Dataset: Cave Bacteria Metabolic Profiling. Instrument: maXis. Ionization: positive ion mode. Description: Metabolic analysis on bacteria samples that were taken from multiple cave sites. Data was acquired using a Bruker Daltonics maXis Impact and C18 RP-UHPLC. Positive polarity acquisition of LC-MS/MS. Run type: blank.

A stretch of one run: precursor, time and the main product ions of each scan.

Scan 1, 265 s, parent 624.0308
624.0347	3
622.0280	100
558.0145	5
540.0042	14
477.9871	6
475.9922	4
455.9858	3
415.9716	3
413.9757	3
393.9694	4

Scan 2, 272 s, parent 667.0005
623.0326	27
622.0235	100
602.0259	19
539.9985	12
488.1621	11
413.0165	11
395.9239	11
386.7303	12
221.1261	10
188.9125	11

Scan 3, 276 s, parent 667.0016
623.0268	15
622.0298	100
602.0178	11
582.0104	11
539.9990	23
463.4328	11
419.9616	10
396.2006	10
308.0862	10
301.1443	12

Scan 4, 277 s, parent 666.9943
623.0349	18
622.0284	100
602.0480	14
567.9872	11
562.2837	12
558.0011	22
540.0005	34
507.2558	12
477.9894	18
358.1979	13

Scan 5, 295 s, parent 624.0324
624.0322	3
622.0289	100
558.0156	5
540.0051	14
477.9887	7
475.9933	4
455.9864	3
415.9701	3
413.9769	2
393.9695	4

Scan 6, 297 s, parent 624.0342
624.0319	3
622.0289	100
558.0138	6
540.0051	14
477.9884	6
475.9920	4
455.9841	3
413.9779	2
393.9696	3
331.9522	2

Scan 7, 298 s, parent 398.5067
373.9661	25
331.9622	21
331.2218	19
326.9920	19
313.9626	21
274.9329	25
133.9692	25
126.9695	19
116.9602	20
115.9590	100

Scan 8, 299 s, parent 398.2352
393.9620	26
355.9570	15
353.9617	14
329.9654	13
295.9844	17
248.9256	13
228.9070	14
133.9702	25
115.9587	100
113.9635	15

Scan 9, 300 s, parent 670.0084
623.0342	15
622.0270	100
557.9903	7
543.3613	7
540.0002	12
477.9862	12
449.9843	8
333.0150	10
283.0797	7
177.1119	8

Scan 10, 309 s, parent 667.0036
650.3774	8
624.0635	15
623.0179	23
622.0294	100
582.0325	7
540.0030	14
477.9885	15
456.2930	8
310.1412	7
233.1349	7

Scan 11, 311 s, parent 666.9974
626.4912	9
623.0828	9
623.0322	31
622.0269	100
604.5858	9
540.0070	14
393.9643	14
256.9980	9
235.0478	9
211.1452	12

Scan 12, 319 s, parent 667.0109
624.0424	9
623.0392	22
622.0288	100
589.5634	11
558.0085	8
492.0085	10
477.9777	8
311.0801	9
264.9746	8
110.0838	8

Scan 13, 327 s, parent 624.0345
624.0309	3
622.0287	100
558.0152	6
540.0043	14
477.9886	8
475.9926	3
455.9851	3
415.9716	2
413.9738	2
393.9697	4

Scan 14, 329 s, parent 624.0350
624.0321	3
622.0291	100
558.0144	5
540.0045	15
477.9879	6
475.9916	3
455.9870	3
415.9729	3
413.9757	3
393.9687	3

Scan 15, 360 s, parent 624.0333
624.0335	4
622.0287	100
558.0153	5
540.0054	17
477.9896	6
475.9929	5
455.9867	3
413.9774	3
393.9688	3
331.9531	2

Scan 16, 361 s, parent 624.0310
624.0323	3
622.0292	100
558.0143	6
540.0073	16
477.9900	6
475.9944	4
455.9872	4
413.9773	3
393.9700	3
331.9539	3

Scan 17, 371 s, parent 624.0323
624.0311	3
622.0287	100
558.0154	7
540.0054	17
477.9872	9
475.9937	4
455.9872	4
413.9772	4
393.9695	4
331.9526	4

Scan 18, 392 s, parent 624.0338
624.0322	4
622.0273	100
558.0160	7
541.0040	3
540.0046	16
477.9894	7
475.9926	6
455.9859	4
413.9768	3
393.9691	5

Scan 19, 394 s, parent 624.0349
624.0347	4
622.0289	100
558.0173	6
541.0089	3
540.0040	16
477.9890	6
475.9940	4
455.9858	4
413.9748	3
393.9701	4

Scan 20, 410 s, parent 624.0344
624.0311	3
622.0285	100
558.0135	6
541.0087	3
540.0056	15
477.9881	5
475.9914	3
455.9886	4
413.9747	3
393.9699	5

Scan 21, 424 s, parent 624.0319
622.0279	100
558.0157	6
541.0045	3
540.0051	16
477.9854	8
475.9948	3
455.9906	3
415.9714	4
413.9738	3
393.9698	5

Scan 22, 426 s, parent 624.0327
624.0314	3
622.0291	100
558.0130	6
541.0053	3
540.0037	15
477.9883	7
475.9908	3
455.9846	4
413.9764	3
393.9690	4

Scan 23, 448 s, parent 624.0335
624.0291	5
622.0284	100
558.0159	7
540.0040	15
477.9889	6
475.9938	5
455.9867	5
415.9702	2
413.9770	3
393.9671	3

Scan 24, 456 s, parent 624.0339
624.0327	4
622.0294	100
558.0122	7
540.0053	15
477.9900	6
475.9937	3
455.9865	4
415.9695	3
393.9692	4
331.9531	3

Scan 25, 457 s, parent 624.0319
624.0325	4
622.0281	100
558.0135	4
540.0049	14
477.9867	9
475.9922	5
455.9861	4
393.9695	4
351.9617	3
331.9529	4

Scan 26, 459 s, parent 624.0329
624.0337	3
622.0284	100
558.0153	6
540.0058	15
477.9869	8
475.9920	5
455.9867	4
413.9754	3
393.9687	6
331.9550	4

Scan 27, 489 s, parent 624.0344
624.0308	3
622.0284	100
558.0154	5
540.0056	16
477.9888	6
475.9940	5
455.9869	3
413.9770	2
393.9684	4
331.9545	3

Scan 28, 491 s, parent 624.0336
624.0313	3
622.0279	100
558.0176	4
540.0057	16
477.9887	7
475.9939	4
455.9870	4
415.9694	3
393.9692	3
331.9541	3

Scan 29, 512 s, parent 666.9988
623.0348	23
622.0242	100
602.0209	18
489.5293	8
477.9658	12
425.3846	9
341.2302	8
288.0712	10
269.9385	8
180.0817	9

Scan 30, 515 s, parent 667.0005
623.0304	23
622.0270	100
579.9931	15
573.2725	13
491.2108	13
486.3986	13
455.9737	27
263.1302	15
261.9772	14
195.0932	16

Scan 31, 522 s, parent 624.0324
624.0325	3
622.0287	100
558.0137	5
540.0043	15
477.9889	6
475.9938	5
455.9864	3
415.9716	2
413.9739	3
393.9687	4

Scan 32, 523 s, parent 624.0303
624.0316	3
622.0279	100
558.0139	4
540.0054	14
477.9874	5
475.9913	3
455.9868	4
413.9760	3
393.9709	4
331.9535	3

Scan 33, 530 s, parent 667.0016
623.0150	11
623.0076	8
622.0303	100
603.0166	7
558.0180	8
540.0061	9
477.9809	9
415.9712	11
164.9607	7
113.0970	8

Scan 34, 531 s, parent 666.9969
624.0418	9
623.0272	20
622.0283	100
582.0378	12
564.2230	7
540.9990	9
540.0128	13
393.9487	7
311.9572	8
225.9586	7

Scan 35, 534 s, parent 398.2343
395.9703	15
393.9680	14
373.9651	17
331.9532	18
313.9482	11
290.9208	16
288.9278	14
212.9128	11
133.9677	30
115.9588	100

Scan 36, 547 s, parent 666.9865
623.0247	35
622.0276	100
602.0113	6
540.0053	12
489.9078	7
477.9958	6
341.0432	6
337.0208	6
282.8891	7
240.9696	7

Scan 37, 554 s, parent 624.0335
624.0341	3
622.0286	100
558.0157	5
540.0059	15
477.9880	7
475.9922	4
455.9859	3
415.9719	3
413.9761	3
393.9693	4

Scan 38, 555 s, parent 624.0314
624.0311	3
622.0283	100
558.0141	4
541.0063	2
540.0057	12
477.9871	6
475.9919	4
455.9868	3
415.9695	3
393.9688	4

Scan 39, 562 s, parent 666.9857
623.0287	20
622.0257	100
585.3193	10
513.2558	10
447.1007	10
424.2050	10
415.9812	12
358.2021	11
355.8734	11
294.1965	10

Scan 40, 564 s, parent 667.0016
623.0325	27
622.0272	100
615.2139	13
602.0250	11
601.9399	12
539.9971	16
447.7690	10
355.0936	12
244.2855	11
120.0825	10

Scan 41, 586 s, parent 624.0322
624.0341	3
622.0294	100
558.0153	6
540.0058	15
477.9888	6
475.9899	4
455.9868	3
415.9702	2
413.9759	3
393.9690	5

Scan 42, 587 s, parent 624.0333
624.0338	3
622.0300	100
558.0163	5
540.0057	13
477.9868	7
475.9903	4
455.9851	4
415.9731	3
413.9758	3
393.9695	4

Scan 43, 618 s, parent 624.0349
624.0327	4
622.0297	100
558.0140	6
540.0069	15
477.9876	6
475.9906	3
455.9880	3
415.9723	3
393.9702	3
331.9529	3

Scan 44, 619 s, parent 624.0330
624.0356	3
622.0291	100
558.0171	5
540.0071	19
477.9877	8
475.9919	4
455.9879	5
415.9729	3
393.9691	5
331.9512	4

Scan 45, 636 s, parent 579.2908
459.1855	11
323.2278	11
303.1556	12
302.1470	28
301.2172	12
301.1390	100
277.2162	11
262.8726	16
247.1273	14
195.0962	11

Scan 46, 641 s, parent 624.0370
624.0301	4
622.0284	100
558.0156	7
541.0010	3
540.0046	14
477.9895	9
475.9894	5
455.9877	3
393.9679	3
327.2287	4

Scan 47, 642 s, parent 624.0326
624.0323	3
622.0281	100
558.0156	5
540.0054	16
477.9871	8
475.9969	4
455.9862	3
415.9741	4
413.9742	2
393.9690	4

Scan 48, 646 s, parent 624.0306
622.0283	100
558.0135	7
540.0052	19
477.9895	6
475.9933	4
455.9845	4
415.9689	3
413.9769	3
393.9712	4
331.9522	3

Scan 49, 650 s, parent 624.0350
622.0287	100
558.0156	4
540.0029	14
477.9892	7
475.9958	5
455.9872	4
415.9718	3
413.9745	3
393.9689	5
331.9528	3

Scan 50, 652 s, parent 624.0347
624.0337	3
622.0296	100
558.0172	6
540.0045	17
477.9900	9
475.9952	5
455.9874	4
413.9742	4
393.9713	4
351.9590	3

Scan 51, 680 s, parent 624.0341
622.0283	100
558.0190	6
541.0060	5
540.0048	15
477.9864	5
475.9913	5
415.9691	3
413.9752	4
393.9680	6
331.9537	3

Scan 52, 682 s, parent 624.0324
624.0358	3
622.0279	100
558.0156	7
540.0051	15
477.9863	8
475.9973	5
415.9758	3
413.9795	4
393.9680	4
269.9337	3

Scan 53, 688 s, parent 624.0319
622.0298	100
558.0140	7
541.0087	3
540.0069	17
477.9886	7
475.9937	4
455.9861	3
415.9714	4
393.9699	5
331.9509	3

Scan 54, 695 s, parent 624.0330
622.0276	100
558.0187	8
540.0039	23
477.9868	7
475.9915	6
455.9863	4
415.9724	4
413.9749	5
393.9698	4
351.9564	4

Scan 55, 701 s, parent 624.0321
624.0346	3
622.0296	100
558.0177	6
540.0067	17
477.9876	6
475.9936	5
455.9831	3
413.9743	3
393.9710	3
331.9534	3

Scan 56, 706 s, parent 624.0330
624.0327	3
622.0292	100
558.0120	7
540.0058	18
477.9867	7
475.9928	6
455.9859	5
413.9771	4
393.9660	4
331.9538	3

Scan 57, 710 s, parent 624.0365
624.0349	4
622.0294	100
558.0161	5
540.0054	15
477.9896	7
475.9915	5
455.9857	3
415.9718	3
413.9736	3
393.9698	4

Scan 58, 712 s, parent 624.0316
624.0275	3
622.0297	100
558.0181	6
540.0043	19
477.9870	7
475.9913	5
455.9835	4
415.9719	3
413.9746	3
393.9683	4

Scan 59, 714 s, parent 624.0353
624.0377	4
622.0291	100
558.0159	5
541.0072	3
540.0056	14
477.9879	7
475.9970	4
455.9860	4
415.9720	3
393.9703	5

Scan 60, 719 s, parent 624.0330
624.0334	3
622.0281	100
558.0135	4
540.0048	16
477.9889	6
475.9917	4
455.9864	4
415.9725	3
393.9710	4
331.9526	3
